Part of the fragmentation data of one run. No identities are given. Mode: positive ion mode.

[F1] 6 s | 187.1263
81.956 = 5 | 83.086 = 14 | 88.022 = 100 | 145.101 = 9 | 187.127 = 22

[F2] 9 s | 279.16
149.023 = 100 | 219.057 = 4

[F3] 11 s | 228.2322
51.385 = 6 | 53.208 = 6 | 65.163 = 34 | 75.213 = 6 | 88.076 = 9 | 89.167 = 7 | 96.767 = 7 | 114.593 = 5 | 155.255 = 6 | 228.232 = 100

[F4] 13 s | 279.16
65.908 = 11 | 149.023 = 100 | 150.027 = 6 | 219.057 = 4

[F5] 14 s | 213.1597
55.964 = 5 | 77.066 = 5 | 88.076 = 100 | 114.055 = 8 | 213.160 = 19

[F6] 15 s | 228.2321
52.425 = 5 | 65.473 = 11 | 65.477 = 28 | 88.076 = 7 | 96.769 = 7 | 124.143 = 6 | 228.232 = 100

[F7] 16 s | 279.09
57.071 = 5 | 149.023 = 100 | 279.094 = 26

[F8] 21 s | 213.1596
65.802 = 11 | 65.805 = 11 | 81.522 = 5 | 82.927 = 5 | 84.397 = 6 | 86.167 = 5 | 88.076 = 100 | 106.461 = 6 | 136.801 = 5 | 213.159 = 12

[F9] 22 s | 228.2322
89.908 = 4 | 89.974 = 5 | 97.032 = 4 | 228.232 = 100

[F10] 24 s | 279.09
63.947 = 7 | 63.950 = 37 | 149.023 = 100 | 279.093 = 26

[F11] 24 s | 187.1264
83.086 = 20 | 88.022 = 100 | 145.102 = 7 | 159.118 = 7 | 187.126 = 9

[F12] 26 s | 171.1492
55.055 = 5 | 72.045 = 66 | 83.086 = 24 | 89.071 = 100 | 171.149 = 70

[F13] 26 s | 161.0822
54.034 = 11 | 68.050 = 34 | 93.045 = 72 | 96.045 = 15 | 105.070 = 26 | 119.061 = 12 | 119.086 = 30 | 120.056 = 82 | 121.064 = 25 | 161.082 = 100

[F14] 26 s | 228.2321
57.525 = 7 | 64.649 = 14 | 64.652 = 42 | 79.163 = 5 | 87.077 = 6 | 96.774 = 10 | 175.396 = 6 | 205.714 = 6 | 219.316 = 6 | 228.232 = 100

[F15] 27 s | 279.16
57.071 = 4 | 149.023 = 100 | 150.026 = 6

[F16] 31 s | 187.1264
83.086 = 14 | 88.022 = 100 | 145.102 = 6 | 187.126 = 7

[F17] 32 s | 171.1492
58.893 = 4 | 59.945 = 4 | 72.045 = 80 | 83.086 = 5 | 89.071 = 100 | 171.149 = 84

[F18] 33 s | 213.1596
83.086 = 6 | 88.076 = 100 | 90.011 = 5 | 114.055 = 7 | 213.159 = 10

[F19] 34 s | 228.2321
63.573 = 6 | 64.641 = 6 | 65.474 = 9 | 65.477 = 27 | 76.335 = 5 | 88.076 = 7 | 141.803 = 5 | 228.232 = 100

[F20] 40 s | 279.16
57.071 = 4 | 149.023 = 100 | 150.026 = 4

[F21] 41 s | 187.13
53.975 = 6 | 71.978 = 5 | 83.086 = 25 | 88.022 = 100 | 145.101 = 13 | 187.126 = 14

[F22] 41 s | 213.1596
88.076 = 100 | 114.055 = 5 | 185.142 = 5 | 213.160 = 19

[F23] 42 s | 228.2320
67.923 = 5 | 88.076 = 5 | 175.975 = 6 | 207.144 = 6 | 228.232 = 100

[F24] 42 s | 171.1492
72.045 = 85 | 83.086 = 27 | 89.071 = 100 | 171.149 = 92

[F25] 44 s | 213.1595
55.055 = 5 | 88.076 = 100 | 114.055 = 8 | 197.931 = 6

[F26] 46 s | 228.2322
56.072 = 7 | 89.075 = 6 | 169.039 = 7 | 193.942 = 6 | 228.233 = 100

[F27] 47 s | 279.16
64.992 = 6 | 64.995 = 15 | 149.023 = 100

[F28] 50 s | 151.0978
68.050 = 11 | 69.045 = 15 | 83.061 = 7 | 109.077 = 15 | 110.072 = 43 | 110.084 = 9 | 111.079 = 98 | 124.087 = 15 | 134.071 = 8 | 151.098 = 100

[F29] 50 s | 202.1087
79.030 = 5 | 93.045 = 6 | 120.056 = 18 | 134.071 = 4 | 161.082 = 100 | 162.088 = 6 | 179.093 = 7 | 202.108 = 13

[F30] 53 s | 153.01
61.011 = 17 | 71.930 = 23 | 72.938 = 18 | 79.022 = 45 | 101.014 = 47 | 109.011 = 73 | 111.969 = 21 | 123.008 = 100 | 130.966 = 29 | 148.977 = 31

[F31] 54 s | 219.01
61.011 = 28 | 134.956 = 54 | 150.951 = 44 | 152.967 = 19 | 157.011 = 62 | 158.014 = 12 | 159.006 = 100 | 174.951 = 11 | 178.946 = 13 | 192.962 = 76

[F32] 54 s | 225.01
55.935 = 11 | 61.011 = 15 | 62.019 = 100 | 64.015 = 10 | 71.930 = 17 | 90.948 = 13 | 118.925 = 9 | 137.012 = 18 | 146.996 = 12 | 165.007 = 65

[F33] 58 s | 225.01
55.935 = 13 | 61.011 = 16 | 62.019 = 100 | 71.930 = 17 | 72.938 = 11 | 90.948 = 14 | 118.925 = 11 | 137.012 = 26 | 146.996 = 14 | 165.007 = 90

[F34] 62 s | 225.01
55.935 = 11 | 61.011 = 14 | 62.019 = 100 | 71.930 = 17 | 90.948 = 14 | 137.012 = 30 | 146.996 = 17 | 165.007 = 89 | 166.008 = 10 | 183.017 = 11

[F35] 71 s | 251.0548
95.086 = 8 | 147.044 = 15 | 175.039 = 22 | 177.055 = 31 | 191.034 = 24 | 205.049 = 100 | 206.053 = 11 | 219.029 = 35 | 233.044 = 71 | 234.047 = 8

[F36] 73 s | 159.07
55.935 = 78 | 88.969 = 15 | 90.948 = 17 | 106.992 = 35 | 107.951 = 16 | 125.003 = 38 | 128.951 = 100 | 135.945 = 50 | 146.961 = 30 | 153.956 = 19

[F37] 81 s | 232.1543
55.055 = 5 | 96.081 = 5 | 101.060 = 5 | 114.092 = 100 | 115.095 = 5 | 132.102 = 18 | 214.144 = 27

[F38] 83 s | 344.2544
89.060 = 4 | 96.081 = 6 | 114.092 = 100 | 131.118 = 18 | 227.175 = 34 | 228.159 = 13 | 244.202 = 12 | 326.244 = 15 | 327.225 = 11

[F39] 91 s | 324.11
61.011 = 30 | 65.892 = 20 | 65.895 = 22 | 114.091 = 31 | 152.106 = 27 | 194.118 = 28 | 228.928 = 100 | 245.931 = 73 | 246.938 = 92 | 263.941 = 96

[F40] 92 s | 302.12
61.011 = 10 | 62.019 = 100 | 71.930 = 13 | 72.938 = 4 | 114.092 = 62 | 115.095 = 45 | 134.920 = 8 | 150.951 = 7 | 161.943 = 16 | 223.943 = 20

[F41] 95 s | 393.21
57.070 = 3 | 65.895 = 1 | 71.086 = 3 | 149.023 = 15 | 150.027 = 8 | 266.184 = 3 | 274.910 = 1 | 393.209 = 100

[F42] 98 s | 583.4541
96.081 = 23 | 114.092 = 100 | 209.165 = 59 | 227.175 = 65 | 244.202 = 27 | 322.248 = 48 | 340.259 = 34 | 357.286 = 31 | 470.370 = 30 | 583.454 = 30

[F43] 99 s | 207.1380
95.086 = 100 | 107.086 = 21 | 119.086 = 29 | 123.081 = 77 | 147.117 = 21 | 149.096 = 43 | 161.132 = 28 | 184.969 = 33 | 189.127 = 22 | 207.138 = 28

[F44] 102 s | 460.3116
89.060 = 100 | 133.086 = 34

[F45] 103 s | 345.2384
96.081 = 7 | 114.092 = 100 | 132.102 = 15 | 227.175 = 8 | 228.159 = 57 | 229.163 = 5 | 245.186 = 15 | 327.227 = 23

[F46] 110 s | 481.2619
64.065 = 10 | 68.955 = 1 | 114.092 = 1 | 145.831 = 1 | 225.918 = 1 | 294.712 = 1 | 481.262 = 100

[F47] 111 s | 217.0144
61.011 = 13 | 114.092 = 25 | 115.095 = 28 | 139.000 = 7 | 157.011 = 100 | 217.014 = 4

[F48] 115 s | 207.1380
85.029 = 100 | 109.101 = 22 | 121.101 = 13 | 123.117 = 82 | 125.060 = 13 | 147.117 = 17 | 149.096 = 25 | 184.969 = 25 | 189.127 = 13 | 207.138 = 38

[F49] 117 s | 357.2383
85.065 = 21 | 96.081 = 10 | 113.060 = 13 | 114.092 = 100 | 132.102 = 11 | 190.123 = 5 | 208.133 = 17 | 227.175 = 7 | 228.159 = 22 | 245.186 = 7

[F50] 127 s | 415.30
114.092 = 100 | 115.095 = 11 | 132.102 = 4 | 227.175 = 6 | 228.159 = 25 | 229.163 = 6 | 245.186 = 7 | 341.241 = 5

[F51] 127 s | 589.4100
64.193 = 5 | 589.413 = 100

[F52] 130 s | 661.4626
96.871 = 1 | 481.387 = 1 | 634.797 = 1 | 661.461 = 100

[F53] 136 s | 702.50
701.493 = 100 | 702.496 = 82

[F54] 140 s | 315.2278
100.076 = 19 | 101.060 = 6 | 114.092 = 100 | 118.086 = 7 | 214.143 = 15 | 231.170 = 9

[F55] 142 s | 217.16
57.071 = 4 | 114.092 = 100 | 115.095 = 13 | 157.011 = 22

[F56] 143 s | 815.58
64.217 = 2 | 64.221 = 3 | 815.580 = 100

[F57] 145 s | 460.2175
57.034 = 6 | 64.056 = 16 | 71.050 = 78 | 83.050 = 7 | 85.029 = 100 | 114.092 = 17 | 129.055 = 26

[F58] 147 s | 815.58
60.991 = 1 | 65.891 = 1 | 65.895 = 1 | 276.765 = 1 | 278.989 = 1 | 333.701 = 1 | 464.890 = 1 | 606.603 = 1 | 815.580 = 100

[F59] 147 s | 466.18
64.060 = 30 | 64.064 = 10 | 114.092 = 6 | 169.047 = 10 | 171.023 = 20 | 171.081 = 9 | 319.115 = 28 | 320.117 = 11 | 331.099 = 16 | 466.176 = 100

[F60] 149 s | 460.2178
57.034 = 7 | 64.078 = 20 | 71.050 = 85 | 83.050 = 9 | 85.029 = 100 | 107.049 = 6 | 114.092 = 19 | 129.055 = 31 | 135.080 = 7 | 147.065 = 5

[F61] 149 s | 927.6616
64.588 = 1 | 927.661 = 100

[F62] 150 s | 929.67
928.665 = 100 | 929.667 = 67

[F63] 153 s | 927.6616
64.463 = 1 | 64.467 = 3 | 927.661 = 100

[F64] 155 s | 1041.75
1040.745 = 85 | 1041.748 = 100

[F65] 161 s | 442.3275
114.091 = 100 | 115.095 = 4 | 132.102 = 5 | 209.164 = 5 | 227.175 = 8 | 228.159 = 32 | 245.186 = 10 | 340.259 = 4 | 341.242 = 10 | 358.269 = 6

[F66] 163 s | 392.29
57.071 = 13 | 71.086 = 15 | 114.092 = 38 | 115.095 = 6 | 149.024 = 100 | 150.027 = 16

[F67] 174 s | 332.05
271.023 = 19 | 272.026 = 6 | 299.018 = 100 | 300.022 = 36 | 301.027 = 4 | 316.021 = 52 | 317.024 = 21 | 332.047 = 20

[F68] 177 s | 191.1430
71.050 = 27 | 107.086 = 63 | 109.101 = 71 | 121.101 = 56 | 131.085 = 39 | 133.101 = 38 | 135.080 = 33 | 147.117 = 26 | 173.132 = 51 | 191.143 = 100

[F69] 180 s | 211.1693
81.070 = 26 | 95.086 = 44 | 107.086 = 22 | 109.065 = 19 | 109.101 = 100 | 133.101 = 22 | 135.117 = 72 | 137.096 = 21 | 175.148 = 19 | 188.925 = 28

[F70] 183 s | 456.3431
65.007 = 15 | 114.091 = 100 | 209.164 = 5 | 227.175 = 10 | 228.159 = 31 | 245.185 = 10 | 341.245 = 11

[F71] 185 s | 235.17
57.070 = 29 | 81.070 = 28 | 95.086 = 26 | 107.085 = 27 | 109.101 = 23 | 119.086 = 24 | 175.148 = 24 | 179.107 = 35 | 189.164 = 26 | 235.168 = 100

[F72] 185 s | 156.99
74.938 = 11 | 78.997 = 18 | 92.948 = 4 | 97.008 = 31 | 106.992 = 96 | 115.964 = 37 | 116.005 = 5 | 125.003 = 100 | 126.955 = 6 | 133.974 = 6

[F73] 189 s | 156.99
74.938 = 13 | 78.997 = 18 | 97.008 = 29 | 106.992 = 94 | 115.964 = 41 | 116.005 = 5 | 125.002 = 100 | 126.955 = 5 | 133.974 = 7

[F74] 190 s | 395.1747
98.097 = 100 | 99.100 = 4 | 182.154 = 16 | 311.117 = 51 | 312.120 = 5

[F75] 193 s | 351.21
61.011 = 5 | 65.892 = 5 | 65.898 = 5 | 65.901 = 7 | 79.022 = 20 | 81.070 = 5 | 228.929 = 6 | 246.939 = 6 | 273.926 = 20 | 351.213 = 100

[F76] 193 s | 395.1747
98.097 = 100 | 182.154 = 16 | 311.117 = 56 | 312.119 = 5

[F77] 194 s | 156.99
74.938 = 12 | 78.997 = 16 | 97.008 = 29 | 106.992 = 87 | 115.964 = 40 | 125.002 = 100 | 126.955 = 5 | 133.974 = 6

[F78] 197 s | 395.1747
98.097 = 100 | 182.154 = 16 | 311.117 = 51 | 312.120 = 6

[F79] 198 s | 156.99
74.938 = 11 | 78.997 = 15 | 92.948 = 4 | 97.008 = 30 | 106.992 = 87 | 115.964 = 39 | 125.003 = 100 | 126.955 = 4 | 133.975 = 7

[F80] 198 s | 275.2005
81.070 = 38 | 91.055 = 33 | 93.070 = 42 | 105.070 = 79 | 107.086 = 39 | 119.086 = 79 | 133.101 = 100 | 145.101 = 35 | 147.117 = 76 | 275.200 = 87

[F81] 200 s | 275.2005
81.070 = 52 | 91.055 = 42 | 93.070 = 40 | 95.086 = 33 | 105.070 = 79 | 107.086 = 36 | 119.086 = 69 | 133.101 = 100 | 147.117 = 62 | 275.200 = 63

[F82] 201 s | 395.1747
98.097 = 100 | 182.154 = 16 | 311.117 = 53 | 312.120 = 6

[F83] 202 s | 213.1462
83.086 = 4 | 88.076 = 100 | 114.055 = 5 | 141.000 = 4 | 172.913 = 8 | 213.146 = 64

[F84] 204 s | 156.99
74.938 = 13 | 78.997 = 17 | 97.008 = 30 | 106.992 = 94 | 115.964 = 45 | 125.003 = 100 | 126.955 = 5 | 133.975 = 7

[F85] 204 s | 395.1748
98.097 = 100 | 182.154 = 17 | 311.117 = 45 | 312.119 = 5

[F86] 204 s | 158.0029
55.935 = 30 | 78.997 = 18 | 97.008 = 25 | 106.992 = 100 | 115.964 = 13 | 117.960 = 9 | 125.003 = 82 | 128.951 = 42 | 135.945 = 20 | 146.961 = 10

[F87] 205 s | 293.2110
67.055 = 57 | 69.070 = 47 | 79.055 = 45 | 81.070 = 100 | 93.070 = 50 | 95.086 = 74 | 105.070 = 44 | 107.086 = 51 | 119.086 = 42 | 133.101 = 46

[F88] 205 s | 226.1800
69.070 = 30 | 81.070 = 63 | 83.086 = 73 | 95.086 = 53 | 97.102 = 48 | 107.086 = 46 | 121.101 = 39 | 163.148 = 59 | 180.175 = 100 | 226.180 = 29

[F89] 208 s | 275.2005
64.076 = 81 | 67.055 = 36 | 81.071 = 41 | 91.055 = 57 | 105.070 = 97 | 107.086 = 33 | 119.086 = 98 | 133.101 = 100 | 147.117 = 99 | 275.200 = 97

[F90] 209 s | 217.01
61.011 = 12 | 139.000 = 8 | 157.011 = 100 | 157.101 = 4 | 161.096 = 6 | 174.984 = 5 | 217.013 = 4

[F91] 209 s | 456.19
66.001 = 6 | 280.319 = 2 | 456.192 = 100

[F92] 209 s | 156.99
74.938 = 13 | 78.997 = 16 | 92.948 = 4 | 97.008 = 30 | 106.992 = 93 | 115.964 = 44 | 125.003 = 100 | 133.974 = 8

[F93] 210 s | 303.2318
83.050 = 40 | 105.070 = 38 | 107.086 = 54 | 109.065 = 79 | 119.086 = 100 | 145.101 = 47 | 159.117 = 39 | 181.122 = 66 | 187.148 = 48 | 201.164 = 83

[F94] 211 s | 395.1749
98.097 = 100 | 182.154 = 15 | 311.117 = 53 | 312.118 = 4

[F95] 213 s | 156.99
74.938 = 13 | 78.997 = 17 | 92.948 = 4 | 97.008 = 29 | 106.992 = 96 | 115.964 = 48 | 125.003 = 100 | 126.955 = 5 | 133.975 = 8

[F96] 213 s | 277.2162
67.055 = 53 | 69.070 = 41 | 79.055 = 65 | 81.070 = 73 | 93.070 = 100 | 107.086 = 66 | 109.101 = 38 | 121.101 = 53 | 135.117 = 60 | 277.216 = 56

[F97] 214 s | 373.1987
63.008 = 5 | 65.896 = 5 | 65.900 = 15 | 144.021 = 5 | 294.954 = 68 | 295.954 = 6 | 338.148 = 4 | 343.081 = 23 | 373.197 = 100

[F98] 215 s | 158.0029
55.935 = 28 | 78.998 = 20 | 97.008 = 27 | 106.992 = 100 | 115.964 = 12 | 117.960 = 9 | 125.003 = 88 | 128.951 = 38 | 135.945 = 19 | 146.961 = 9

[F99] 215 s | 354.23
50.949 = 23 | 81.070 = 38 | 155.159 = 25 | 258.863 = 35 | 294.247 = 29 | 303.305 = 27 | 308.900 = 31 | 335.207 = 38 | 336.209 = 32 | 354.233 = 100

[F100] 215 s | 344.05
269.008 = 4 | 285.039 = 12 | 286.011 = 7 | 301.034 = 9 | 313.034 = 100 | 314.041 = 5 | 315.013 = 11 | 329.029 = 15 | 330.036 = 96 | 344.052 = 8

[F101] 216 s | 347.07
286.042 = 14 | 313.033 = 12 | 314.037 = 100 | 315.041 = 29 | 316.015 = 13 | 330.034 = 10 | 331.040 = 90 | 332.042 = 28 | 347.066 = 24

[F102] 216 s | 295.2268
67.055 = 89 | 69.070 = 69 | 71.086 = 62 | 81.070 = 87 | 83.086 = 56 | 93.070 = 85 | 95.086 = 77 | 109.101 = 59 | 111.081 = 59 | 234.988 = 100

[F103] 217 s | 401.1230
133.065 = 9 | 147.044 = 8 | 161.060 = 8 | 165.055 = 14 | 179.070 = 11 | 193.086 = 8 | 194.094 = 100 | 195.098 = 8 | 207.029 = 7 | 223.060 = 7

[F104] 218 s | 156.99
74.938 = 15 | 78.998 = 17 | 92.948 = 4 | 97.008 = 31 | 106.992 = 98 | 115.964 = 45 | 125.003 = 100 | 126.955 = 6 | 133.974 = 8

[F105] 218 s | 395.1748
98.097 = 100 | 99.100 = 4 | 182.154 = 16 | 211.094 = 16 | 311.117 = 55 | 312.119 = 5

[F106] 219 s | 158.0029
55.935 = 28 | 78.997 = 20 | 97.008 = 24 | 106.992 = 100 | 115.964 = 15 | 117.960 = 11 | 125.003 = 78 | 128.951 = 37 | 135.945 = 19 | 146.961 = 8

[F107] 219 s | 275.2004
81.070 = 52 | 91.055 = 49 | 95.086 = 32 | 105.070 = 83 | 107.086 = 34 | 119.086 = 66 | 133.101 = 100 | 145.101 = 31 | 147.116 = 53 | 275.200 = 83

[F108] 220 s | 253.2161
67.055 = 54 | 69.070 = 100 | 81.070 = 90 | 83.086 = 97 | 93.070 = 46 | 95.086 = 88 | 97.101 = 60 | 109.101 = 53 | 121.101 = 68 | 135.117 = 53

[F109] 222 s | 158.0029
55.935 = 28 | 78.998 = 19 | 97.008 = 23 | 106.992 = 100 | 115.964 = 14 | 117.960 = 10 | 125.003 = 76 | 128.951 = 38 | 135.945 = 18 | 146.961 = 8

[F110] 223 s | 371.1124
103.055 = 18 | 107.049 = 11 | 131.049 = 23 | 135.080 = 6 | 149.060 = 11 | 163.075 = 33 | 164.083 = 100 | 165.087 = 8 | 207.029 = 20 | 209.044 = 59

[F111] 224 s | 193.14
100.076 = 8 | 119.049 = 100 | 120.053 = 18 | 193.142 = 13

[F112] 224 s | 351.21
65.899 = 8 | 65.902 = 8 | 79.022 = 19 | 109.102 = 6 | 246.937 = 6 | 263.941 = 7 | 273.926 = 17 | 281.134 = 6 | 319.188 = 34 | 351.214 = 100

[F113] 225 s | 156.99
74.938 = 14 | 78.997 = 16 | 92.948 = 5 | 97.008 = 30 | 106.992 = 92 | 115.964 = 54 | 125.003 = 100 | 133.975 = 9

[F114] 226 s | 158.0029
55.935 = 27 | 78.998 = 20 | 97.008 = 24 | 106.992 = 100 | 115.964 = 14 | 117.960 = 10 | 125.003 = 85 | 128.951 = 36 | 135.945 = 18 | 146.961 = 8

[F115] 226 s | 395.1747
98.097 = 100 | 182.154 = 14 | 311.117 = 48 | 312.119 = 5 | 395.177 = 4

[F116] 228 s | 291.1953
57.034 = 58 | 81.070 = 82 | 93.070 = 53 | 107.086 = 43 | 109.065 = 58 | 119.085 = 45 | 131.085 = 50 | 135.080 = 100 | 145.101 = 43 | 291.194 = 47

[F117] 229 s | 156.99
74.938 = 13 | 78.997 = 16 | 92.948 = 4 | 97.008 = 29 | 106.992 = 90 | 115.964 = 45 | 125.003 = 100 | 133.975 = 8

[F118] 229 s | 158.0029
55.935 = 29 | 78.997 = 20 | 97.008 = 28 | 106.992 = 100 | 115.964 = 14 | 117.960 = 10 | 125.003 = 91 | 128.951 = 37 | 135.945 = 18 | 146.961 = 9

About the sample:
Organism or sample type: Euphorbiaceae
Mass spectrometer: Q-Exactive Plus
Preparation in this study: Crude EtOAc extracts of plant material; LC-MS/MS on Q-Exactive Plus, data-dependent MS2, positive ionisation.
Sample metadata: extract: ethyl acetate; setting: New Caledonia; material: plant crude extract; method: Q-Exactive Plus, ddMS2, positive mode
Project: New Caledonian Euphorbiaceae part2
